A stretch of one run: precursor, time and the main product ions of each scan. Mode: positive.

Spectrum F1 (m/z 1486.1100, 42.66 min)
"692.7692","83";
"706.7914","27";
"716.5993","188";
"717.6645","111";
"718.6750","893";
"719.3807","112";
"720.7477","93";
"724.6615","26";
"732.7897","140";
"742.7803","327";
"744.8634","234";
"745.4810","46";
"752.5705","41";
"767.3983","31";
"768.6670","1000";
"770.7210","128";
"777.8584","35";
"782.7367","423";
"784.9136","56";
"794.7224","156";
"795.7661","62";
"803.8604","61";
"808.8187","209";
"853.7816","194";
"866.7826","62";
"889.7174","85";
"899.7507","58";
"901.8206","257";
"925.4810","32";
"948.9459","57";
"951.6665","50";
"1303.2546","33";
"1425.9232","42";
"1427.1273","211"

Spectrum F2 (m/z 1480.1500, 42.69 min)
"718.6162","691";
"719.6284","1000";
"720.6068","686";
"721.5815","25";
"732.6709","85";
"733.6556","106";
"734.6063","378";
"735.6705","405";
"736.6646","159";
"744.5999","249";
"745.6074","546";
"746.6112","589";
"748.5925","78";
"749.7024","50";
"750.7502","25";
"758.6429","39";
"759.7296","44";
"760.6960","716";
"761.6384","627";
"762.6196","455";
"774.8163","87";
"775.7305","103";
"776.7261","67";
"902.2428","24";
"902.9692","43";
"917.7201","29";
"918.7336","39";
"919.6924","37";
"929.7469","26";
"943.7416","54";
"944.8202","149";
"945.7405","83";
"1421.1053","234"

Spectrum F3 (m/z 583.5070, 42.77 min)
"131.0294","30";
"135.0692","27";
"145.0709","25";
"157.1496","27";
"159.0990","24";
"161.1486","25";
"175.1640","25";
"185.1446","27";
"187.0735","35";
"189.1411","27";
"199.0682","28";
"201.0696","34";
"203.1341","88";
"215.1544","23";
"243.3038","21";
"261.1902","63";
"267.1950","84";
"269.1973","214";
"271.2013","65";
"277.2669","86";
"279.2324","1000";
"281.2650","27";
"285.1884","139";
"287.1909","61";
"305.3199","30";
"343.2874","23";
"351.3542","21";
"425.3962","58";
"471.3664","24";
"481.4485","24";
"491.4778","206";
"493.5334","24";
"509.4685","89";
"527.3624","234";
"547.5228","53";
"565.5193","346"

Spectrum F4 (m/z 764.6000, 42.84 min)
"184.0729","1000";
"185.0766","409";
"186.0773","427";
"187.0807","88"

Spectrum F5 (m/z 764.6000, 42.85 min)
"184.0197","1000";
"185.0120","499";
"186.0233","509";
"186.9943","129";
"188.0102","28";
"623.5283","51";
"705.5237","55"

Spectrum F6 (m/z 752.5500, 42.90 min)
"267.3066","21";
"361.2734","138";
"362.2796","263";
"363.2777","170";
"364.2609","498";
"365.2687","670";
"366.2604","349";
"387.2872","159";
"388.3053","326";
"389.3082","248";
"390.2943","644";
"391.2855","1000";
"392.2822","543";
"611.5633","171";
"734.5775","546";
"735.2853","21"

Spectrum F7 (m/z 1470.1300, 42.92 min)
"734.6389","624";
"735.6445","1000";
"736.6593","610";
"748.6542","66";
"749.6471","132";
"750.6508","90";
"918.7974","59";
"919.6895","52";
"1411.2227","63"

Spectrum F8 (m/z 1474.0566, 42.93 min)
"474.4877","99";
"705.6769","78";
"706.7518","162";
"714.7076","487";
"716.9520","81";
"730.6620","221";
"732.7008","442";
"735.7157","164";
"736.5450","127";
"737.7054","54";
"738.7032","148";
"740.5997","126";
"744.6847","483";
"746.6470","78";
"752.5104","65";
"758.7090","159";
"760.6379","525";
"766.4683","65";
"768.5990","1000";
"770.7722","396";
"771.8010","162";
"774.6550","141";
"782.3582","72";
"784.6417","413";
"829.7670","161";
"885.5587","175";
"889.6702","419";
"920.8918","146";
"923.8420","42";
"925.6677","406";
"926.5704","351";
"953.5314","74";
"965.7155","71"

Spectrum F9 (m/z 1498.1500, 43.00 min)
"734.6033","221";
"735.6302","712";
"736.6097","870";
"737.6454","644";
"738.6667","148";
"749.7289","101";
"750.7017","96";
"751.5812","110";
"752.6496","35";
"760.6771","276";
"761.6553","658";
"762.6252","1000";
"763.6277","757";
"764.7686","248";
"774.6438","22";
"775.6003","85";
"776.7154","175";
"777.7180","96";
"778.7574","54";
"820.6465","24";
"822.6589","27";
"847.8326","20";
"886.7589","20";
"887.6840","25";
"918.7633","23";
"919.6678","56";
"920.8403","46";
"921.8112","56";
"945.7074","32";
"946.8082","66";
"947.7808","28";
"1439.1276","174"

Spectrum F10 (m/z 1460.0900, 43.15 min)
"690.8112","147";
"706.8398","179";
"708.7484","189";
"718.6769","404";
"720.0922","55";
"720.7598","60";
"730.6674","140";
"731.5278","48";
"742.7024","312";
"743.6459","72";
"744.8015","1000";
"756.7210","165";
"758.7207","148";
"768.7782","766";
"783.7382","63";
"827.4827","92";
"845.7451","66";
"875.7350","137";
"884.7771","49";
"885.9833","48";
"1129.8448","136"

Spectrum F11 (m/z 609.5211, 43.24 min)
"135.0898","39";
"171.1038","35";
"173.0894","34";
"175.0709","27";
"185.1010","28";
"187.1001","32";
"189.0966","30";
"197.1653","38";
"199.1919","44";
"201.1075","52";
"203.1911","43";
"213.0688","43";
"221.0417","32";
"239.1934","32";
"261.2498","48";
"267.1824","55";
"269.1916","68";
"277.2212","60";
"279.2434","1000";
"280.1069","27";
"281.2292","48";
"285.2105","52";
"287.2318","76";
"293.2982","29";
"305.2785","270";
"311.2140","57";
"313.3094","44";
"355.0729","305";
"369.3001","36";
"435.4943","29";
"517.5125","101";
"535.5088","77";
"553.4480","92";
"573.6364","45";
"591.5392","426";
"592.4808","40"

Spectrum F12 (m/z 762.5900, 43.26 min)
"184.0330","1000";
"185.0314","294";
"186.0134","117"

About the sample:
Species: Homo sapiens
Instrument: LTQ Orbitrap Velos
Preparation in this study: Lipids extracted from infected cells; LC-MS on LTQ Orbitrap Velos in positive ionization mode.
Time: 12 h post-infection
Strain: 2B4
Dose: MOI 5
Method: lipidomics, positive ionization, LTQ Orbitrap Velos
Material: cells
Treatment: icSARS-CoV infection
Data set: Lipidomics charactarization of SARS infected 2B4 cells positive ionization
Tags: proteomics
Accession: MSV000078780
